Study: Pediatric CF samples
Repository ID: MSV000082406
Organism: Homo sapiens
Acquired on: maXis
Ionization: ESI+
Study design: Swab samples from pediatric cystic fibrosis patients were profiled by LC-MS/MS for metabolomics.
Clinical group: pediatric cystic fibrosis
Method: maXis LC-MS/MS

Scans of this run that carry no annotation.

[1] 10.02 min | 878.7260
{109.0634, 5} {133.0880, 6} {294.2414, 5} {307.1499, 4} {309.2774, 70} {310.2762, 18} {315.2944, 5} {337.2368, 8} {365.1384, 6} {533.3792, 100} {534.3845, 34} {535.3885, 9} {773.5192, 5} {875.6465, 6} {876.6297, 6} {878.7252, 16}

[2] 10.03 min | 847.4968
{283.2619, 20} {365.1417, 8} {503.3764, 5} {505.3911, 4} {533.3809, 100} {534.3856, 32} {535.3888, 9} {843.6282, 5} {844.6119, 5} {845.5728, 6} {845.6130, 6}

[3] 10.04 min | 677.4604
{309.2466, 5} {337.1024, 55} {338.1028, 4} {365.1346, 100} {366.1393, 19} {677.4651, 23}

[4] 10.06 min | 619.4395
{119.1023, 10} {135.1121, 8} {139.0800, 8} {161.0461, 7} {189.1170, 9} {197.0787, 20} {208.0914, 8} {211.1025, 8} {211.1704, 8} {217.0408, 10} {231.1814, 8} {233.1741, 7} {263.1639, 7} {282.1517, 7} {283.2612, 23} {284.2642, 7} {291.1907, 13} {293.1931, 9} {297.2455, 9} {311.2975, 17} {319.2226, 18} {325.2338, 8} {335.1803, 7} {339.2412, 15} {349.2782, 8} {355.3254, 8} {362.1996, 8} {445.3438, 14} {477.3572, 11} {478.3496, 9} {533.3728, 13} {540.0118, 8} {555.4491, 10} {616.4690, 23} {617.4471, 100} {619.4457, 69}

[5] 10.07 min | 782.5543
{115.0779, 41} {117.0908, 34} {157.1242, 52} {175.1298, 82} {184.0711, 33} {186.1231, 31} {226.9481, 24} {233.1753, 100} {244.1631, 43} {273.1867, 53} {291.2137, 43} {307.2608, 24} {337.1017, 33} {349.2584, 25} {365.1367, 86} {389.2496, 34} {407.2948, 31} {438.2888, 29} {447.2941, 52} {448.2968, 25} {467.3066, 40} {467.8118, 28} {471.3099, 31} {484.8495, 24} {505.3316, 35} {541.3950, 40} {563.3785, 29} {581.4231, 27} {612.4092, 32} {641.4272, 32} {679.4592, 54} {680.4725, 31} {779.5563, 43} {779.6011, 53} {780.5440, 32} {780.6357, 38}

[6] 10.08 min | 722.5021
{117.0933, 16} {164.9172, 7} {173.1316, 7} {175.1332, 12} {183.2076, 6} {184.0726, 15} {227.1308, 12} {228.8198, 6} {233.1793, 6} {234.1814, 8} {267.1982, 7} {283.2631, 100} {284.2672, 23} {309.2388, 18} {322.1609, 6} {335.1792, 8} {337.1080, 14} {349.2574, 6} {371.2395, 10} {407.3319, 10} {435.2269, 8} {437.2170, 23} {437.3125, 7} {447.2970, 10} {466.3042, 10} {506.3369, 7} {524.3486, 8} {533.3813, 28} {561.3690, 6} {563.3753, 7} {564.3760, 9} {621.4051, 8} {679.4641, 8} {719.5001, 32} {719.5513, 9} {720.4968, 13}

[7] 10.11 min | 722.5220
{117.0756, 13} {117.0909, 25} {175.1284, 37} {177.0794, 12} {184.0684, 21} {197.1320, 13} {233.1758, 32} {245.1387, 13} {247.8293, 16} {283.2612, 100} {284.1758, 15} {284.2647, 13} {301.2732, 12} {309.2285, 20} {313.1942, 25} {315.2934, 23} {347.2617, 13} {361.2778, 12} {367.2702, 16} {377.3253, 27} {379.2477, 16} {389.2381, 13} {425.3083, 14} {447.2960, 33} {484.3406, 15} {496.3236, 20} {505.3320, 18} {525.3562, 12} {563.3646, 14} {621.4180, 22} {662.9583, 12} {679.4607, 30} {719.5047, 50} {720.4813, 32} {720.5312, 25} {720.6259, 90}

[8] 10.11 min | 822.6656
{99.0818, 33} {117.0913, 63} {183.2093, 53} {199.1325, 31} {233.1750, 37} {271.2641, 55} {291.2188, 62} {297.2390, 40} {313.1905, 41} {323.2597, 76} {324.2609, 45} {325.2704, 49} {326.2794, 47} {327.1965, 90} {343.2868, 35} {355.0315, 81} {356.0200, 37} {380.2515, 30} {389.2495, 100} {409.2587, 31} {427.2907, 35} {447.2871, 57} {496.3345, 39} {505.3394, 50} {506.3445, 38} {509.4113, 78} {525.3528, 34} {563.3791, 64} {564.3846, 31} {604.4212, 34} {621.4154, 35} {737.5104, 67} {819.5272, 46} {819.5704, 35} {819.6196, 38} {820.5697, 49}

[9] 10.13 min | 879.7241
{113.1336, 5} {183.2095, 6} {227.2380, 4} {309.2780, 56} {310.2818, 8} {451.3520, 100} {452.3580, 31} {469.3646, 45} {470.3681, 14} {877.6676, 6} {879.7256, 16}

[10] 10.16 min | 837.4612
{133.0833, 3} {309.2769, 85} {309.3157, 4} {310.2820, 18} {311.2986, 7} {337.1027, 7} {365.1356, 5} {519.4100, 5} {521.4018, 4} {538.2815, 4} {781.4059, 4} {833.6827, 4} {834.6978, 15} {835.4815, 14} {835.5314, 11} {835.6973, 9} {837.4570, 100}

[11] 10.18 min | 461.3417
{110.1053, 6} {118.0575, 6} {145.0897, 9} {156.0400, 5} {157.1182, 9} {158.9641, 6} {174.1262, 20} {174.2038, 4} {175.1660, 8} {177.1037, 5} {203.0889, 5} {225.0448, 7} {241.1898, 6} {276.2074, 5} {300.0691, 6} {336.1829, 8} {346.2877, 7} {383.3210, 5} {424.3224, 7} {443.3313, 23} {444.3363, 7} {459.3429, 7} {461.3383, 100}

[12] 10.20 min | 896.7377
{93.0692, 4} {103.0809, 4} {115.0722, 4} {151.1491, 4} {177.1173, 5} {199.1665, 5} {201.1698, 4} {215.1555, 5} {223.0990, 6} {226.9539, 4} {231.1728, 4} {261.1224, 4} {271.2586, 10} {279.2358, 4} {283.2185, 5} {283.2620, 100} {284.2681, 15} {316.1576, 4} {327.2803, 5} {384.2569, 6} {429.3112, 7} {441.3502, 4} {471.3472, 8} {486.3459, 4} {511.8061, 4} {579.4177, 4} {580.4351, 5} {580.4725, 5} {611.4191, 5} {612.4172, 5} {643.3541, 5} {892.6965, 8} {893.6138, 5} {893.7628, 5} {894.7104, 9} {896.7381, 36}

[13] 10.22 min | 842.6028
{117.0923, 41} {157.1197, 43} {158.1237, 18} {175.1326, 63} {186.1235, 56} {215.1622, 22} {233.1724, 76} {234.1778, 18} {244.1580, 15} {270.7060, 22} {273.1837, 23} {291.2154, 22} {328.7546, 16} {349.2506, 17} {360.7539, 19} {365.1344, 22} {389.2484, 17} {447.2921, 24} {497.3256, 22} {497.3746, 15} {506.3442, 18} {563.3845, 21} {603.4089, 20} {621.4142, 35} {622.4095, 19} {648.5107, 16} {674.4949, 23} {679.4639, 17} {737.5005, 32} {795.5323, 16} {831.1064, 18} {838.4701, 17} {839.5649, 22} {839.6602, 100} {840.1119, 27} {840.6578, 58}

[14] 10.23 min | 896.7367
{113.1294, 4} {114.1360, 4} {179.1107, 4} {179.1303, 5} {183.2096, 7} {189.1620, 6} {265.2160, 6} {283.2639, 100} {284.2630, 22} {333.2800, 5} {451.0547, 4} {462.3730, 6} {498.3755, 4} {525.3485, 5} {712.6055, 4} {893.6398, 6} {893.7178, 8} {894.5978, 5} {894.6404, 9} {894.6862, 9} {894.7418, 5} {896.7366, 49}

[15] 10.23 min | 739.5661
{107.0835, 4} {121.0989, 4} {133.0742, 3} {135.1138, 3} {151.0645, 4} {151.1197, 4} {164.1175, 3} {183.1394, 4} {184.0716, 4} {199.1378, 3} {211.1368, 4} {279.2290, 4} {295.1964, 5} {308.2679, 5} {325.2722, 23} {325.3149, 4} {337.1082, 8} {365.1313, 4} {366.1486, 4} {378.3284, 4} {383.3370, 4} {423.3587, 4} {424.2520, 3} {425.3621, 5} {439.2387, 3} {453.2966, 6} {454.3126, 4} {457.2738, 7} {474.3590, 4} {481.3681, 7} {602.4244, 4} {736.5353, 11} {737.4319, 4} {737.5326, 21} {737.6242, 9} {739.5706, 100}

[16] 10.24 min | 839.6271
{115.0758, 15} {117.0906, 32} {157.1250, 19} {175.1324, 100} {176.1367, 16} {186.1258, 14} {197.1141, 14} {213.1696, 14} {215.1428, 23} {233.1746, 38} {273.1796, 35} {291.2094, 19} {309.2323, 17} {337.1073, 22} {349.2547, 31} {357.7682, 15} {365.1383, 19} {389.2550, 22} {447.2920, 21} {473.8527, 14} {503.3141, 15} {505.3401, 15} {563.3886, 18} {616.4607, 19} {621.4189, 25} {622.4241, 16} {678.4564, 16} {737.5090, 23} {835.5867, 20} {835.7000, 55} {836.6495, 23} {836.7148, 39} {837.4503, 22} {837.5928, 29} {837.6523, 28} {837.7118, 40}

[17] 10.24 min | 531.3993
{95.0905, 6} {109.1004, 4} {133.0870, 5} {175.1107, 5} {185.1555, 5} {193.1539, 6} {197.1409, 6} {211.1696, 16} {233.1050, 5} {235.2366, 5} {247.0911, 5} {247.1364, 5} {261.1445, 21} {275.1603, 100} {276.1645, 24} {371.3088, 4} {416.3594, 4} {461.3206, 4} {465.4237, 4}

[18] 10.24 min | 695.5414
{81.0722, 4} {97.0800, 4} {100.1165, 4} {107.0893, 6} {141.1280, 4} {157.0998, 4} {175.1280, 4} {179.1056, 4} {188.1459, 4} {189.0937, 4} {193.1250, 4} {195.0972, 7} {203.1742, 4} {213.1906, 4} {227.1322, 5} {293.1895, 4} {307.2623, 8} {325.2664, 7} {334.3081, 5} {397.2732, 6} {409.2231, 5} {411.2934, 5} {413.2608, 5} {421.3539, 4} {447.2907, 4} {461.3629, 5} {483.4103, 4} {533.3799, 4} {566.4115, 4} {581.4332, 4} {627.4539, 5} {657.4706, 5} {692.4739, 12} {693.4250, 5} {693.4991, 25} {695.5432, 100}

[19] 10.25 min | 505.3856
{77.0392, 10} {122.0950, 10} {143.1053, 7} {184.1413, 7} {189.1196, 6} {195.1238, 10} {215.0917, 6} {220.1176, 7} {221.1127, 5} {235.1281, 10} {239.1516, 6} {249.1425, 10} {251.1228, 6} {336.9795, 6} {337.1005, 6} {339.3319, 6} {340.3223, 7} {435.3378, 10} {442.3107, 7} {462.3182, 6} {467.3227, 6} {487.3849, 6} {490.2888, 8} {502.3423, 11} {503.3778, 9} {505.3812, 100}

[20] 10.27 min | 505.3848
{97.1003, 7} {109.1030, 9} {135.1141, 7} {155.0855, 6} {155.1512, 11} {162.0667, 6} {163.1129, 5} {168.1591, 6} {175.1076, 6} {176.0942, 6} {185.1587, 6} {217.1110, 9} {219.0958, 12} {221.1146, 20} {223.1249, 8} {236.1369, 6} {242.8427, 7} {309.1972, 7} {338.1078, 6} {340.3264, 11} {357.1845, 5} {365.1302, 8} {414.3543, 5} {435.3913, 6} {471.4201, 5} {489.3769, 5} {503.3300, 10} {503.3786, 20} {505.3834, 100}

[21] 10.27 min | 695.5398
{100.1068, 3} {101.0499, 4} {109.1013, 3} {135.1193, 3} {147.1107, 3} {154.0927, 3} {157.1212, 6} {163.1502, 3} {177.1419, 4} {184.1047, 3} {195.1203, 6} {199.1198, 4} {204.0646, 3} {219.1832, 3} {241.0361, 4} {248.1199, 3} {263.2339, 3} {279.1714, 3} {297.2510, 3} {307.2618, 9} {318.2137, 3} {325.2783, 7} {327.2755, 3} {329.1759, 3} {359.2268, 3} {375.3293, 3} {466.2903, 3} {477.3423, 4} {585.4338, 3} {658.4587, 4} {677.6327, 4} {692.4958, 11} {692.5704, 7} {693.5262, 17} {693.5779, 10} {695.5422, 100}

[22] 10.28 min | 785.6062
{109.0656, 8} {184.0744, 37} {184.1210, 6} {186.1202, 6} {189.1151, 12} {198.1198, 7} {309.2798, 19} {337.1036, 13} {338.1050, 9} {350.7184, 6} {365.1308, 18} {371.2439, 16} {389.2553, 10} {409.2664, 15} {438.7896, 7} {439.2860, 7} {446.2949, 7} {447.3089, 11} {467.3067, 14} {471.3073, 12} {471.3344, 14} {472.3159, 6} {496.3277, 8} {501.2867, 7} {505.3419, 8} {553.8563, 7} {571.5274, 6} {622.4143, 7} {679.4487, 10} {737.4984, 9} {781.5511, 7} {782.5836, 15} {783.5338, 30} {783.5950, 63} {783.8723, 38} {785.6061, 100}

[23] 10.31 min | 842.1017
{117.0908, 59} {157.1020, 22} {157.1239, 43} {159.1393, 23} {175.1313, 100} {186.1238, 43} {197.1156, 15} {206.1405, 15} {215.1456, 23} {233.1742, 62} {234.1740, 14} {244.1627, 29} {273.1854, 48} {291.2137, 56} {292.2210, 20} {302.2104, 16} {302.7090, 14} {309.2229, 14} {349.2570, 14} {360.2486, 14} {367.2665, 15} {389.2508, 32} {407.2977, 19} {418.2894, 14} {447.2971, 38} {505.3324, 42} {563.3770, 25} {621.4170, 30} {679.4583, 15} {737.4999, 24} {738.5056, 16} {795.5398, 20} {839.5858, 16} {839.6514, 74} {840.1169, 15} {842.1014, 86}

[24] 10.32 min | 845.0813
{117.0883, 14} {135.1174, 9} {157.1222, 12} {175.1318, 30} {186.1221, 46} {198.1167, 8} {206.1388, 12} {215.1472, 34} {233.1728, 27} {235.1567, 12} {244.1644, 12} {245.1668, 9} {291.2132, 18} {302.2099, 16} {331.2209, 29} {351.7547, 8} {389.2442, 14} {390.2510, 8} {445.2762, 10} {447.2932, 30} {503.3196, 10} {505.3304, 32} {505.3778, 10} {506.3498, 9} {563.3755, 23} {620.3986, 8} {679.4586, 26} {680.4579, 14} {737.4958, 19} {795.5241, 12} {841.5926, 13} {841.6533, 20} {842.0999, 40} {842.6064, 65} {843.0958, 25} {845.0824, 100}

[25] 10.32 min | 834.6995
{133.0899, 7} {233.1140, 31} {309.2778, 100} {310.2817, 24} {311.2911, 12} {327.1988, 4} {337.1031, 39} {517.3840, 55} {518.3873, 34} {519.3990, 15} {547.4052, 4} {831.5712, 8} {831.6414, 6} {832.5443, 4} {832.5926, 4} {834.6996, 21}

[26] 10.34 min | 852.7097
{133.0870, 6} {183.2128, 6} {283.2625, 100} {284.2663, 14} {315.2818, 4} {326.1909, 4} {566.4233, 4} {849.6893, 9} {850.6800, 6} {852.7105, 28}

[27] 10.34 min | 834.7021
{117.0903, 4} {175.1309, 4} {185.1199, 4} {233.1145, 16} {271.2601, 5} {291.2198, 4} {309.2779, 100} {310.2810, 18} {311.2903, 4} {337.1069, 25} {338.1033, 8} {353.3092, 5} {365.1342, 4} {517.3875, 32} {518.3893, 24} {519.4009, 23} {520.4045, 8} {831.5828, 4} {831.6387, 4} {832.5826, 5} {834.7069, 26}

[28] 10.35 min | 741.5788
{99.0835, 3} {133.0878, 3} {139.1196, 5} {183.1502, 3} {184.0757, 7} {185.0900, 3} {185.1181, 3} {191.1027, 4} {203.0508, 3} {235.1674, 4} {239.1447, 4} {271.1477, 4} {309.2896, 5} {317.2068, 5} {337.1065, 8} {343.3077, 3} {365.1295, 5} {397.3840, 5} {421.3513, 4} {422.3594, 3} {423.3584, 5} {453.2613, 4} {453.3645, 3} {457.2912, 3} {550.4713, 4} {583.4229, 3} {587.3847, 3} {673.4626, 4} {697.5150, 4} {737.5532, 3} {737.6233, 4} {737.7136, 4} {738.5576, 7} {738.6099, 4} {739.5685, 63} {741.5836, 100}

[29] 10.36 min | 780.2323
{117.0915, 84} {157.1215, 52} {159.1386, 25} {175.1321, 80} {176.1378, 22} {186.1198, 21} {215.1418, 23} {233.1740, 100} {244.1639, 20} {251.1786, 27} {271.2594, 23} {273.1848, 41} {283.1768, 28} {291.2170, 71} {299.7218, 20} {315.2891, 22} {325.2733, 35} {337.1004, 28} {365.1328, 25} {389.2553, 24} {407.2955, 24} {438.2802, 26} {447.2952, 49} {465.3769, 74} {466.3781, 35} {467.2991, 21} {496.3277, 25} {505.3318, 65} {526.3495, 24} {563.3707, 34} {621.4221, 40} {679.4566, 50} {737.4874, 22} {763.6226, 39} {777.5945, 32} {778.6353, 30}

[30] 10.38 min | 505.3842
{93.0684, 2} {95.0484, 2} {121.1049, 1} {136.0652, 2} {173.0577, 2} {199.1696, 1} {225.1847, 2} {247.1611, 2} {268.1880, 1} {269.1805, 2} {305.1466, 1} {359.3655, 1} {377.3082, 1} {441.2903, 2} {446.9878, 2} {485.3003, 2} {490.3998, 1} {500.1464, 1} {502.3557, 3} {502.4414, 1} {503.3313, 3} {503.3631, 3} {503.3933, 2} {505.3831, 100}

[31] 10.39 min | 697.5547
{85.0665, 3} {100.1155, 9} {109.1031, 3} {123.1173, 3} {133.0992, 5} {135.1150, 4} {147.1148, 3} {183.0956, 6} {233.0777, 4} {245.2279, 4} {251.1328, 3} {253.1450, 3} {261.1466, 3} {262.2496, 16} {263.2574, 4} {307.2650, 3} {308.2672, 3} {326.2868, 3} {327.2354, 4} {345.2013, 3} {359.2170, 4} {387.2550, 4} {411.2812, 4} {413.1956, 3} {415.2097, 3} {417.2260, 4} {429.3329, 3} {459.3458, 3} {488.4870, 3} {507.4045, 3} {529.3130, 4} {630.5401, 5} {694.4904, 4} {694.6318, 3} {695.5394, 63} {697.5546, 100}

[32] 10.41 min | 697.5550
{95.0864, 4} {133.0972, 5} {151.1097, 4} {165.0952, 6} {167.1057, 5} {173.0818, 4} {175.1077, 7} {223.1290, 6} {223.1670, 4} {262.2494, 6} {277.1385, 4} {309.2792, 5} {342.2604, 4} {361.2291, 5} {387.2447, 5} {415.2057, 9} {417.2212, 10} {694.5007, 5} {694.5862, 7} {695.5391, 91} {697.5552, 100}

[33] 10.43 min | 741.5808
{109.0658, 3} {119.0846, 3} {127.0775, 3} {133.0842, 3} {149.1338, 3} {184.0752, 3} {187.1155, 3} {209.1229, 3} {235.1665, 3} {239.1524, 4} {240.1502, 4} {240.9818, 4} {262.3129, 3} {325.2215, 3} {331.2793, 3} {346.2480, 3} {347.1722, 3} {350.2794, 4} {359.2575, 3} {397.2695, 3} {411.3479, 4} {414.3506, 3} {417.2564, 3} {421.3467, 3} {498.3521, 3} {525.8539, 3} {591.4272, 3} {602.5254, 3} {603.5357, 4} {611.4332, 3} {738.5042, 3} {738.5609, 3} {738.7604, 3} {739.5695, 54} {739.6271, 10} {741.5798, 100}

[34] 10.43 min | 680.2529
{199.1750, 5} {283.2608, 10} {284.2640, 7} {337.1020, 47} {338.1097, 11} {365.1353, 100} {366.1384, 29} {367.1418, 5} {677.4998, 4}

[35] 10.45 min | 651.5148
{337.1042, 100} {338.1072, 19} {648.4855, 5} {649.4839, 7} {651.5137, 40}

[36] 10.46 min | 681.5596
{199.1671, 11} {337.1025, 43} {338.1069, 5} {365.1348, 100} {366.1428, 24} {367.1392, 6} {678.4872, 4} {678.6158, 4} {679.5494, 6} {681.5612, 39}

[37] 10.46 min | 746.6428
{121.1078, 4} {175.0953, 6} {175.1320, 4} {184.0770, 14} {307.2591, 5} {309.2769, 100} {310.2805, 30} {311.2906, 30} {312.2918, 5} {337.1077, 6} {397.3951, 5} {605.5425, 5} {678.5951, 5} {678.6775, 5} {742.5953, 6} {743.4996, 10} {744.5406, 5} {744.5993, 7} {746.6439, 7}

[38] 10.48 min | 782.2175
{108.0840, 22} {115.0782, 21} {117.0907, 49} {157.1251, 27} {166.1276, 15} {175.1335, 70} {176.1374, 18} {177.1095, 23} {186.1246, 20} {215.1558, 21} {233.1742, 100} {244.1646, 25} {281.2477, 26} {283.1809, 18} {291.2165, 35} {293.1939, 16} {302.7075, 15} {325.2747, 22} {326.2774, 14} {337.1020, 15} {389.2511, 27} {409.2650, 21} {447.2990, 19} {465.3744, 37} {496.3265, 21} {496.8242, 15} {505.3288, 20} {563.3733, 26} {621.4138, 46} {679.4590, 41} {737.5084, 49} {738.5032, 15} {779.5661, 21} {779.6390, 15} {780.6051, 22} {780.6460, 34}

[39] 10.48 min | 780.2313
{99.0786, 24} {115.0754, 100} {117.0916, 71} {157.1192, 29} {175.1323, 85} {186.1230, 25} {233.1714, 67} {244.1664, 32} {283.1762, 25} {291.2167, 63} {325.2690, 28} {337.1032, 26} {351.2198, 24} {389.2495, 41} {390.2499, 22} {409.2653, 35} {438.2851, 29} {447.2949, 69} {465.3708, 47} {467.3019, 36} {496.3389, 24} {505.3299, 53} {525.3533, 23} {554.3646, 32} {563.3694, 41} {564.3826, 22} {583.3883, 27} {621.4135, 59} {622.4218, 24} {641.9345, 26} {679.4616, 70} {680.4672, 30} {737.5004, 67} {738.5018, 30} {777.5740, 26} {778.6143, 22}

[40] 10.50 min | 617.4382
{95.0847, 4} {111.1185, 4} {125.1035, 4} {137.0954, 4} {137.1378, 4} {177.1254, 4} {183.0965, 5} {189.1162, 4} {197.0869, 4} {231.1608, 4} {255.2243, 4} {261.1430, 5} {269.2511, 5} {283.2601, 4} {299.2639, 4} {311.2218, 5} {311.2906, 9} {312.2924, 6} {319.2188, 4} {331.1485, 8} {331.1990, 6} {333.1671, 89} {334.1806, 7} {335.1805, 4} {365.1948, 4} {601.4539, 4} {615.4178, 28} {615.5675, 5} {617.4399, 100}
